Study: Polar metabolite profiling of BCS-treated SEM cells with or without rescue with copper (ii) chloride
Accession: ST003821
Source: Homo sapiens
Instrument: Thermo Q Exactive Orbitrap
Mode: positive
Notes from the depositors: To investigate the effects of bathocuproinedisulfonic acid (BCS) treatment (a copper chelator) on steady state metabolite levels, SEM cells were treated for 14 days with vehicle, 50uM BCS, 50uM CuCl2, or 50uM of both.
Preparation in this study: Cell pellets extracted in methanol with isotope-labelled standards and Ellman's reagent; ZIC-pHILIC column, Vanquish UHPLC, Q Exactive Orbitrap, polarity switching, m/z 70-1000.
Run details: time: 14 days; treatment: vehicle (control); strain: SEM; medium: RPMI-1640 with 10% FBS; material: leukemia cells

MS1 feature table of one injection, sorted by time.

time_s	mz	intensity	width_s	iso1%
127	291.158	2.1e5	21	-
127	227.164	2.1e5	7	-
128	331.189	7.7e5	16	-
128	275.164	5.0e5	13	-
128	380.035	4.2e5	19	-
128	230.117	3.3e5	7	-
128	155.106	3.3e5	38	-
128	482.359	3.0e5	12	-
128	191.128	2.4e5	9	-
128	189.091	1.8e5	9	-
128	290.269	1.5e5	10	-
130	198.185	7.0e5	10	-
130	357.132	6.7e5	13	-
130	302.243	6.7e5	9	-
130	183.101	6.2e5	10	-
130	309.126	6.1e5	9	-
130	413.020	5.2e5	9	-
130	150.128	4.3e5	120	-
130	208.169	3.1e5	10	-
130	163.148	2.6e5	13	-
130	181.159	2.3e5	7	-
130	234.149	1.8e5	58	-
130	373.126	1.5e5	10	-
130	135.117	1.4e5	9	-
131	375.142	7.1e5	12	-
131	395.993	6.4e5	9	-
131	590.257	4.4e5	12	-
131	180.175	3.8e5	7	-
131	149.117	3.7e5	7	-
131	359.148	3.6e5	22	-
131	346.155	2.8e5	10	-
131	279.169	2.5e5	10	-
131	297.184	2.1e5	12	-
131	421.333	2.1e5	146	-
133	126.055	5.3e5	6	-
133	210.170	4.1e5	6	-
133	158.081	3.9e5	6	-
133	184.052	3.6e5	7	-
133	238.044	3.5e5	7	-
133	391.137	2.9e5	9	-
133	432.308	2.5e5	7	-
133	450.320	2.2e5	6	-
134	299.075	7.8e5	9	-
134	274.274	6.7e5	12	-
134	341.137	4.7e5	16	-
134	221.165	4.6e5	7	-
134	179.091	4.1e5	6	-
134	196.118	3.2e5	6	-
134	269.185	3.1e5	6	-
134	300.289	2.7e5	10	-
134	499.098	2.6e5	6	-
134	123.100	2.6e5	120	-
134	327.982	1.9e5	7	-
134	186.149	1.6e5	13	-
134	166.123	1.6e5	10	-
134	650.641	1.5e5	25	-
136	271.096	7.6e5	12	-
136	327.200	6.7e5	6	-
136	266.222	5.5e5	7	-
136	257.065	4.7e5	9	-
136	165.112	4.2e5	6	-
136	208.133	4.2e5	9	-
136	152.128	4.1e5	7	-
136	343.294	3.9e5	7	-
136	165.102	3.3e5	10	-
136	347.111	3.2e5	16	-
136	73.065	3.1e5	7	-
136	156.138	2.8e5	15	-
136	329.101	2.8e5	7	-
136	345.132	2.7e5	13	-
136	518.256	2.7e5	92	-
136	208.112	2.7e5	9	-
136	128.107	2.2e5	36	-
136	506.255	2.0e5	119	-
136	151.039	1.6e5	24	-
136	352.320	1.6e5	107	-
136	177.054	1.6e5	12	-
136	362.252	1.5e5	6	-
136	231.123	1.3e5	7	-
137	516.007	7.4e5	7	-
137	534.233	6.7e5	7	-
137	230.175	5.4e5	7	-
137	451.061	5.4e5	7	-
137	319.116	4.5e5	7	-
137	370.014	4.1e5	7	-
137	481.184	3.7e5	12	-
137	193.134	2.9e5	16	-
137	147.092	2.6e5	75	-
137	131.049	2.3e5	6	-
137	179.070	2.2e5	13	-
137	158.117	2.0e5	28	-
137	154.123	1.7e5	27	-
137	187.096	1.6e5	16	-
137	445.176	1.5e5	48	-
139	313.967	6.4e5	4	-
139	184.060	5.5e5	6	-
139	179.128	5.3e5	9	-
139	219.057	5.1e5	7	-
139	400.242	4.0e5	9	-
139	237.159	3.4e5	6	-
